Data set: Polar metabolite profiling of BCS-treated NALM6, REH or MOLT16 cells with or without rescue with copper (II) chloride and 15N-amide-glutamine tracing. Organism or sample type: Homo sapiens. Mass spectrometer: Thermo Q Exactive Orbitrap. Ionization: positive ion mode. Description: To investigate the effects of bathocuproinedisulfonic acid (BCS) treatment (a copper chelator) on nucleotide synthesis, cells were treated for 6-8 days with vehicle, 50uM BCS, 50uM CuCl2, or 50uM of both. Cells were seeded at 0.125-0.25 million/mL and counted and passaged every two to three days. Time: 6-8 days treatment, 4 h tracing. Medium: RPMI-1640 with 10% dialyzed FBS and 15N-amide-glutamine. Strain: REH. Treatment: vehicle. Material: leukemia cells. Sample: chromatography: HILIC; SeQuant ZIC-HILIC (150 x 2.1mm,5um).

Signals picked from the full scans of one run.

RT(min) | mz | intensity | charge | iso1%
9.39 | 70.029 | 2.0e5 | - | -
9.39 | 127.051 | 2.0e5 | - | -
9.39 | 373.036 | 1.6e5 | - | -
9.39 | 213.087 | 1.6e5 | - | -
9.39 | 97.028 | 1.3e5 | - | -
9.42 | 95.013 | 8.5e5 | - | -
9.42 | 215.066 | 8.1e5 | - | -
9.42 | 214.032 | 5.5e5 | - | -
9.42 | 156.029 | 5.5e5 | - | -
9.42 | 291.081 | 5.5e5 | - | -
9.42 | 416.066 | 4.4e5 | - | -
9.42 | 304.065 | 3.7e5 | - | -
9.42 | 435.019 | 3.0e5 | - | -
9.42 | 258.060 | 3.0e5 | - | -
9.42 | 274.091 | 2.9e5 | - | -
9.42 | 352.086 | 2.7e5 | - | -
9.42 | 429.058 | 2.4e5 | - | -
9.42 | 414.059 | 2.4e5 | - | -
9.42 | 88.059 | 2.4e5 | - | -
9.42 | 264.084 | 2.3e5 | - | -
9.42 | 222.097 | 2.1e5 | - | -
9.42 | 376.086 | 2.1e5 | - | -
9.42 | 205.082 | 1.7e5 | - | -
9.42 | 408.112 | 1.5e5 | - | -
9.42 | 83.270 | 1.2e5 | - | -
9.42 | 320.107 | 1.1e5 | - | -
9.44 | 86.060 | 8.6e5 | - | -
9.44 | 237.006 | 8.0e5 | - | -
9.44 | 231.061 | 7.6e5 | - | -
9.44 | 173.056 | 7.6e5 | - | -
9.44 | 693.132 | 7.0e5 | 1 | 24
9.44 | 743.088 | 6.9e5 | - | -
9.44 | 221.077 | 6.7e5 | - | -
9.44 | 227.066 | 6.7e5 | - | -
9.44 | 393.102 | 6.6e5 | - | -
9.44 | 172.061 | 5.9e5 | - | -
9.44 | 275.087 | 5.5e5 | - | -
9.44 | 264.071 | 5.5e5 | - | -
9.44 | 339.102 | 4.7e5 | - | -
9.44 | 188.056 | 4.6e5 | - | -
9.44 | 324.091 | 4.6e5 | - | -
9.44 | 340.086 | 4.3e5 | - | -
9.44 | 567.052 | 4.2e5 | - | -
9.44 | 447.104 | 4.1e5 | - | -
9.44 | 164.056 | 3.8e5 | - | -
9.44 | 176.056 | 3.7e5 | - | -
9.44 | 742.090 | 3.6e5 | - | -
9.44 | 127.039 | 3.6e5 | - | -
9.44 | 398.015 | 3.5e5 | - | -
9.44 | 258.053 | 3.5e5 | - | -
9.44 | 270.053 | 3.5e5 | - | -
9.44 | 155.045 | 3.3e5 | - | -
9.44 | 345.041 | 3.2e5 | - | -
9.44 | 415.082 | 3.2e5 | - | -
9.44 | 312.091 | 3.1e5 | - | -
9.44 | 159.029 | 3.0e5 | - | -
9.44 | 213.048 | 2.9e5 | - | -
9.44 | 375.051 | 2.9e5 | - | -
9.44 | 433.108 | 2.7e5 | - | -
9.44 | 342.101 | 2.7e5 | - | -
9.44 | 320.060 | 2.6e5 | - | -
9.44 | 303.081 | 2.4e5 | - | -
9.44 | 261.059 | 2.4e5 | - | -
9.44 | 319.062 | 2.3e5 | - | -
9.44 | 456.059 | 2.3e5 | - | -
9.44 | 101.060 | 2.2e5 | - | -
9.44 | 433.093 | 2.2e5 | - | -
9.44 | 351.042 | 2.2e5 | - | -
9.44 | 364.122 | 2.2e5 | - | -
9.44 | 187.024 | 2.0e5 | - | -
9.44 | 246.060 | 1.9e5 | - | -
9.44 | 289.053 | 1.8e5 | - | -
9.44 | 317.077 | 1.8e5 | - | -
9.44 | 287.086 | 1.7e5 | - | -
9.44 | 309.091 | 1.7e5 | - | -
9.44 | 137.071 | 1.7e5 | - | -
9.44 | 214.091 | 1.6e5 | - | -
9.44 | 244.042 | 1.4e5 | - | -
9.44 | 344.057 | 1.4e5 | - | -
9.44 | 367.004 | 1.3e5 | - | -
9.44 | 216.050 | 1.2e5 | - | -
9.47 | 87.044 | 8.7e5 | - | -
9.47 | 239.066 | 8.3e5 | - | -
9.47 | 206.066 | 8.3e5 | - | -
9.47 | 321.091 | 7.2e5 | - | -
9.47 | 329.047 | 4.8e5 | - | -
9.47 | 316.063 | 4.8e5 | - | -
9.47 | 134.045 | 4.0e5 | - | -
9.47 | 223.092 | 3.5e5 | - | -
9.47 | 290.097 | 3.4e5 | - | -
9.47 | 214.071 | 3.4e5 | - | -
9.47 | 249.071 | 3.2e5 | - | -
9.47 | 408.092 | 2.8e5 | - | -
9.47 | 101.017 | 2.7e5 | - | -
9.47 | 238.092 | 2.6e5 | - | -
9.47 | 230.065 | 1.9e5 | - | -
9.47 | 196.082 | 1.6e5 | - | -
9.47 | 100.076 | 1.6e5 | - | -
9.47 | 298.052 | 1.5e5 | - | -
9.49 | 399.249 | 7.8e5 | - | -
